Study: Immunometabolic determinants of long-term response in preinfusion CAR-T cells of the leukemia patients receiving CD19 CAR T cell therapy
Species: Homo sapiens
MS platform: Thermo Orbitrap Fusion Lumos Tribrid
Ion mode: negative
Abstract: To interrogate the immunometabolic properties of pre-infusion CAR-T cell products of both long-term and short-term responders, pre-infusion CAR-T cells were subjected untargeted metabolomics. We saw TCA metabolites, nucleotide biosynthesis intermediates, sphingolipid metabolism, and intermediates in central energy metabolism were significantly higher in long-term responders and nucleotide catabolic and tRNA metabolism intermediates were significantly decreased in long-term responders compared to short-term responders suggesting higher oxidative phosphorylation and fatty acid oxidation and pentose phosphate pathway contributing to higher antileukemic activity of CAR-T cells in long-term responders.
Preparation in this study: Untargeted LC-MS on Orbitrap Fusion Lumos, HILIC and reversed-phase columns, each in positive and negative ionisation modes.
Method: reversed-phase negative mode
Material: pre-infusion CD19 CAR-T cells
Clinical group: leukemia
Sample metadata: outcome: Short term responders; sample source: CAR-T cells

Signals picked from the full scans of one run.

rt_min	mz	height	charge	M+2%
7.89	321.017	1.8e5	-	-
7.89	310.995	1.7e5	-	-
7.89	330.983	1.6e5	-	-
7.89	306.983	1.5e5	-	-
7.89	409.030	1.4e5	-	-
7.89	270.982	1.4e5	-	-
7.89	327.025	1.4e5	-	-
7.89	341.024	1.3e5	-	-
7.89	366.984	1.3e5	-	-
7.89	351.026	1.3e5	-	-
7.89	309.017	1.2e5	-	-
7.89	257.004	1.1e5	-	-
7.89	325.029	1.0e5	-	-
7.89	344.980	9.8e4	-	-
7.89	415.058	9.7e4	-	-
7.89	373.030	9.5e4	-	-
7.89	283.192	9.4e4	-	-
7.89	243.006	8.5e4	-	-
7.89	475.060	7.8e4	-	-
7.89	332.980	6.9e4	-	-
7.89	543.048	5.4e4	-	-
7.90	317.004	3.2e5	-	-
7.90	232.985	2.1e5	-	-
7.90	347.014	2.0e5	-	-
7.90	289.010	1.8e5	-	-
7.90	202.000	1.5e5	-	-
7.90	263.012	1.5e5	-	-
7.90	383.052	1.0e5	-	-
7.90	359.032	8.8e4	-	-
7.93	202.476	3.1e5	-	-
7.93	417.229	3.0e5	-	-
7.93	318.983	3.0e5	-	-
7.93	280.986	2.6e5	-	-
7.93	258.053	1.4e5	-	-
7.93	474.287	6.1e4	-	-
7.94	302.988	3.2e5	-	-
7.94	354.984	1.8e5	-	-
7.94	343.214	1.2e5	-	-
7.94	275.013	1.1e5	-	-
7.94	265.010	1.0e5	-	-
7.94	194.083	7.7e4	-	-
7.95	311.013	2.2e5	-	-
7.95	345.036	8.5e4	-	-
7.95	253.010	8.0e4	-	-
7.95	627.030	7.8e4	-	-
7.95	537.040	7.2e4	-	-
7.95	431.053	7.2e4	-	-
7.95	747.568	6.9e4	-	-
7.95	271.019	6.2e4	-	-
7.96	344.999	2.6e5	-	-
7.96	331.001	2.6e5	-	-
7.96	391.021	1.9e5	-	-
7.96	333.017	1.6e5	-	-
7.96	471.047	1.0e5	-	-
7.96	371.032	8.7e4	-	-
7.96	425.104	7.6e4	-	-
7.96	145.931	6.5e4	-	-
7.96	118.925	6.2e4	-	-
7.97	363.008	2.7e5	-	-
7.97	393.036	9.3e4	-	-
7.97	416.982	6.3e4	-	-
7.98	178.292	2.8e5	-	-
7.98	266.987	1.9e5	-	-
7.98	285.017	1.1e5	-	-
7.99	134.895	8.4e4	-	-
8.00	202.044	3.6e5	-	-
8.00	317.023	1.1e5	-	-
8.01	334.995	3.2e5	-	-
8.01	375.008	3.1e5	-	-
8.01	382.996	2.9e5	-	-
8.01	396.992	2.5e5	-	-
8.01	427.021	2.5e5	-	-
8.01	313.010	2.0e5	-	-
8.01	410.990	1.9e5	-	-
8.01	398.990	1.8e5	-	-
8.01	411.027	1.8e5	-	-
8.01	400.987	1.7e5	-	-
8.01	417.037	1.6e5	-	-
8.01	292.985	1.5e5	-	-
8.01	425.043	9.5e4	-	-
8.01	587.037	8.0e4	-	-
8.01	406.021	7.8e4	-	-
8.01	333.035	5.4e4	-	-
8.02	428.999	3.0e5	-	-
8.02	345.016	2.6e5	-	-
8.02	286.994	2.3e5	-	-
8.02	385.031	1.9e5	-	-
8.02	433.049	1.9e5	-	-
8.02	364.986	1.5e5	-	-
8.02	283.019	8.2e4	-	-
8.02	237.016	5.5e4	-	-
8.03	349.030	9.9e4	-	-
8.03	116.996	7.9e4	-	-
8.03	561.020	7.7e4	-	-
8.03	438.027	6.0e4	-	-
8.04	395.015	2.7e5	-	-
8.04	431.033	2.3e5	-	-
8.04	349.011	2.3e5	-	-
8.04	383.032	1.5e5	-	-
8.04	230.988	6.8e4	-	-
8.05	451.040	3.2e5	-	-
8.05	202.112	3.0e5	-	-
8.05	329.004	3.0e5	-	-
8.05	324.992	2.5e5	-	-
8.05	369.017	2.2e5	-	-
8.05	362.989	2.0e5	-	-
8.05	377.023	1.8e5	-	-
8.05	389.024	1.7e5	-	-
8.05	336.974	1.2e5	-	-
8.05	295.019	1.2e5	-	-
8.05	439.039	1.1e5	-	-
8.05	255.026	9.0e4	-	-
8.05	591.050	8.4e4	-	-
8.05	437.042	7.5e4	-	-
8.05	453.019	2.8e5	-	-
8.06	461.044	1.8e5	-	-
8.06	363.026	1.5e5	-	-
8.06	161.046	7.7e4	-	-
8.07	421.030	1.7e5	-	-
8.07	313.239	1.5e5	-	-
8.07	405.036	8.0e4	-	-
8.07	485.044	7.6e4	-	-
8.08	377.005	3.1e5	-	-
8.08	461.025	2.2e5	-	-
8.08	271.192	2.0e5	-	-
8.08	378.984	1.1e5	-	-
8.09	443.034	1.6e5	-	-
8.09	403.039	9.2e4	-	-
8.09	416.981	8.8e4	-	-
8.09	233.155	7.4e4	-	-
8.10	447.028	3.0e5	-	-
8.10	381.017	2.6e5	-	-
8.10	285.208	2.6e5	-	-
8.10	395.033	1.3e5	-	-
8.10	459.047	8.2e4	-	-
8.11	293.177	2.3e5	-	-
8.11	541.052	8.1e4	-	-
8.12	403.021	2.7e5	-	-
8.12	493.051	1.2e5	-	-
8.12	427.040	1.1e5	-	-
8.12	565.033	8.2e4	-	-
8.12	503.053	7.9e4	-	-
8.12	199.021	7.1e4	-	-
8.13	387.008	2.7e5	-	-
8.13	407.014	2.4e5	-	-
8.13	441.018	2.1e5	-	-
8.13	442.996	1.9e5	-	-
8.13	392.981	1.7e5	-	-
8.13	146.988	1.2e5	-	-
8.13	595.024	8.9e4	-	-
8.14	401.023	2.3e5	-	-
8.15	392.999	2.9e5	-	-
8.15	459.009	2.5e5	-	-
8.15	409.012	2.5e5	-	-
8.15	473.025	2.1e5	-	-
8.15	463.040	1.7e5	-	-
8.15	448.987	1.5e5	-	-
8.15	465.056	1.3e5	-	-
8.15	301.166	1.3e5	-	-
8.15	447.065	9.5e4	-	-
8.15	885.553	6.4e4	-	-
8.16	361.011	3.3e5	-	-
8.16	346.995	2.8e5	-	-
8.16	423.027	1.5e5	-	-
8.16	129.937	7.9e4	-	-
8.17	415.002	3.6e5	-	-
8.17	367.002	3.0e5	-	-
8.17	413.024	2.0e5	-	-
8.17	415.039	1.1e5	-	-
8.17	747.567	9.3e4	-	-
8.18	413.006	3.2e5	-	-
8.18	467.015	3.1e5	-	-
8.18	445.012	2.7e5	-	-
8.18	479.034	2.3e5	-	-
8.18	311.187	1.8e5	-	-
8.18	489.037	1.3e5	-	-
8.18	477.056	8.4e4	-	-
8.18	581.045	8.3e4	-	-
8.18	205.009	7.4e4	-	-
8.19	399.008	3.3e5	-	-
8.19	403.002	3.2e5	-	-
8.19	380.999	2.8e5	-	-
8.19	439.021	2.6e5	-	-
8.19	352.986	1.9e5	-	-
8.19	356.980	1.7e5	-	-
8.19	445.031	1.7e5	-	-
8.19	380.980	1.0e5	-	-
8.19	404.981	9.2e4	-	-
8.19	479.071	7.6e4	-	-
8.19	206.987	7.5e4	-	-
8.20	531.047	1.3e5	-	-
8.20	509.044	1.1e5	-	-
8.20	609.039	9.1e4	-	-
8.21	360.992	2.4e5	-	-
8.21	368.980	1.5e5	-	-
8.21	320.979	1.3e5	-	-
8.21	475.059	7.9e4	-	-
8.21	583.023	7.6e4	-	-
8.21	435.045	7.2e4	-	-
8.22	421.012	3.6e5	-	-
8.22	372.992	3.3e5	-	-
8.22	427.002	3.2e5	-	-
8.22	393.017	2.9e5	-	-
8.22	461.006	2.5e5	-	-
8.22	340.985	2.5e5	-	-
8.22	388.986	2.2e5	-	-
8.22	449.044	1.6e5	-	-
8.22	375.026	1.5e5	-	-
8.22	587.036	8.2e4	-	-
8.23	449.024	3.5e5	-	-
8.23	432.993	2.7e5	-	-
8.23	435.028	2.1e5	-	-
8.23	441.037	1.4e5	-	-
8.23	523.041	1.3e5	-	-
8.23	481.050	1.2e5	-	-
8.23	332.979	9.1e4	-	-
8.24	471.009	3.5e5	-	-
8.24	431.015	3.1e5	-	-
8.24	411.008	2.9e5	-	-
8.24	808.314	2.8e5	-	-
8.24	497.025	2.8e5	-	-
8.24	485.025	2.7e5	-	-
8.24	178.291	2.6e5	-	-
8.24	429.018	2.6e5	-	-
8.24	443.015	2.5e5	-	-
8.24	477.019	2.3e5	-	-
8.24	483.046	2.3e5	-	-
8.24	420.993	2.1e5	-	-
8.24	425.024	2.0e5	-	-
8.24	476.999	1.9e5	-	-
8.24	511.041	1.8e5	-	-
8.24	424.987	1.6e5	-	-
8.24	505.031	1.6e5	-	-
8.24	455.034	1.5e5	-	-
8.24	503.035	1.5e5	-	-
8.24	515.034	1.4e5	-	-
8.24	402.984	1.0e5	-	-
8.24	145.051	9.9e4	-	-
8.24	457.049	8.7e4	-	-
8.24	178.994	8.7e4	-	-
8.24	161.046	7.7e4	-	-
8.24	389.006	3.6e5	-	-
8.24	418.997	2.8e5	-	-
8.24	191.108	2.5e5	-	-
8.24	425.006	2.5e5	-	-
8.24	451.021	2.4e5	-	-
8.24	463.022	2.2e5	-	-
8.24	493.031	2.1e5	-	-
8.24	517.050	7.3e4	-	-
8.24	130.993	7.1e4	-	-
8.25	371.032	7.6e4	-	-
8.26	202.117	1.8e5	-	-
8.26	555.048	8.9e4	-	-
8.27	202.046	3.2e5	-	-
8.27	394.996	3.0e5	-	-
8.27	129.020	7.9e4	-	-
8.28	231.932	3.2e5	-	-
8.28	447.009	3.2e5	-	-
8.28	408.993	2.9e5	-	-
8.28	457.012	2.9e5	-	-
8.28	485.005	2.8e5	-	-
8.28	444.993	2.3e5	-	-
8.28	384.993	2.2e5	-	-
8.28	386.990	2.2e5	-	-
8.28	471.027	1.9e5	-	-
8.28	525.019	1.9e5	-	-
8.28	477.038	1.6e5	-	-
8.28	465.037	1.2e5	-	-
8.28	607.023	8.0e4	-	-
8.28	563.054	6.6e4	-	-
8.29	452.999	3.1e5	-	-
8.29	439.003	2.8e5	-	-
8.29	489.000	2.4e5	-	-
8.29	404.999	2.4e5	-	-
8.29	459.028	2.0e5	-	-
8.29	412.987	1.9e5	-	-
8.29	808.286	1.8e5	-	-
8.29	202.131	1.2e5	-	-
8.29	445.049	1.1e5	-	-
8.29	553.051	1.0e5	-	-
8.29	581.006	9.4e4	-	-
8.30	430.996	2.4e5	-	-
8.30	467.034	2.3e5	-	-
8.30	497.006	2.0e5	-	-
8.30	470.990	1.7e5	-	-
8.30	521.044	1.1e5	-	-
8.30	404.981	1.0e5	-	-
8.31	201.999	3.2e5	-	-
8.31	481.031	2.4e5	-	-
8.31	491.034	1.8e5	-	-
8.31	515.052	1.7e5	-	-
8.31	557.025	1.6e5	-	-
8.31	495.046	1.3e5	-	-
8.31	547.060	1.3e5	-	-
8.31	492.993	1.3e5	-	-
8.31	571.041	1.2e5	-	-
8.31	485.043	1.2e5	-	-
8.31	593.045	1.1e5	-	-
8.31	641.047	8.4e4	-	-
8.31	294.982	7.7e4	-	-
8.33	146.939	2.7e5	-	-
8.33	348.993	2.0e5	-	-
8.33	567.029	1.6e5	-	-
8.33	111.020	7.5e4	-	-
8.33	134.895	6.9e4	-	-
8.34	456.993	1.9e5	-	-
8.34	337.030	7.9e4	-	-
8.35	437.005	2.7e5	-	-
8.35	523.022	1.8e5	-	-
8.35	146.924	1.3e5	-	-
8.35	525.056	1.1e5	-	-
8.35	325.185	1.1e5	-	-
8.36	201.352	3.2e5	-	-
8.36	419.014	3.2e5	-	-
8.36	202.809	3.0e5	-	-
8.36	479.015	2.7e5	-	-
8.36	531.028	2.4e5	-	-
8.36	511.021	2.3e5	-	-
8.36	376.986	2.1e5	-	-
8.36	433.030	1.8e5	-	-
8.36	407.033	1.2e5	-	-
8.36	537.038	1.0e5	-	-
8.36	129.937	9.2e4	-	-
8.36	806.585	8.8e4	-	-
8.36	745.555	8.4e4	-	-
8.37	481.013	2.5e5	-	-
8.37	489.018	2.2e5	-	-
8.37	499.003	1.8e5	-	-
8.37	475.040	1.2e5	-	-
8.37	473.043	1.1e5	-	-
8.37	178.294	1.0e5	-	-
8.37	428.981	9.0e4	-	-
8.37	557.063	6.6e4	-	-
8.38	285.208	2.4e5	-	-
8.38	533.043	2.1e5	-	-
8.38	480.993	1.7e5	-	-
8.38	202.129	1.6e5	-	-
8.38	453.037	1.2e5	-	-
8.38	575.035	1.1e5	-	-
8.38	344.980	1.0e5	-	-
8.38	507.047	1.0e5	-	-
8.38	438.984	9.7e4	-	-
8.38	519.047	9.0e4	-	-
8.38	320.979	8.7e4	-	-
8.38	349.029	6.7e4	-	-
8.39	187.942	1.2e5	-	-
8.39	460.987	1.2e5	-	-
8.39	394.891	1.1e5	-	-
8.39	194.925	9.2e4	-	-
8.39	505.051	8.1e4	-	-
8.40	509.025	2.3e5	-	-
8.40	543.009	1.6e5	-	-
8.40	446.990	1.5e5	-	-
8.40	525.037	1.4e5	-	-
8.40	497.043	1.0e5	-	-
8.40	381.036	7.7e4	-	-
8.40	513.057	7.1e4	-	-
8.41	555.029	1.5e5	-	-
8.41	506.990	1.2e5	-	-
8.41	462.984	9.7e4	-	-
8.42	527.015	2.2e5	-	-
8.42	501.019	1.9e5	-	-
8.42	499.041	1.5e5	-	-
8.42	613.031	1.3e5	-	-
8.42	527.053	1.2e5	-	-
8.42	557.044	8.4e4	-	-
8.43	483.009	3.1e5	-	-
8.43	202.112	2.4e5	-	-
8.43	517.012	2.4e5	-	-
8.43	521.025	1.9e5	-	-
8.43	202.123	1.6e5	-	-
8.43	607.022	1.4e5	-	-
8.43	244.985	9.2e4	-	-
8.43	445.049	8.4e4	-	-
8.43	145.051	8.0e4	-	-
8.44	475.021	2.4e5	-	-
8.44	495.009	2.2e5	-	-
8.44	192.930	2.0e5	-	-
8.44	457.031	1.9e5	-	-
8.44	483.028	1.9e5	-	-
8.44	517.032	1.8e5	-	-
8.44	593.045	1.5e5	-	-
8.44	436.987	1.5e5	-	-
8.44	549.038	1.4e5	-	-
8.44	581.045	1.1e5	-	-
8.44	577.051	1.1e5	-	-
8.44	487.041	1.1e5	-	-
8.44	603.029	9.6e4	-	-
8.44	459.046	7.8e4	-	-
8.44	747.568	7.8e4	-	-
8.44	440.981	7.4e4	-	-
8.45	805.580	3.4e5	-	-
8.45	505.012	3.1e5	-	-
8.45	416.999	3.0e5	-	-
8.45	449.006	2.9e5	-	-
8.45	519.027	2.9e5	-	-
8.45	464.999	2.8e5	-	-
8.45	549.018	2.8e5	-	-
8.45	503.016	2.5e5	-	-
8.45	515.016	2.5e5	-	-
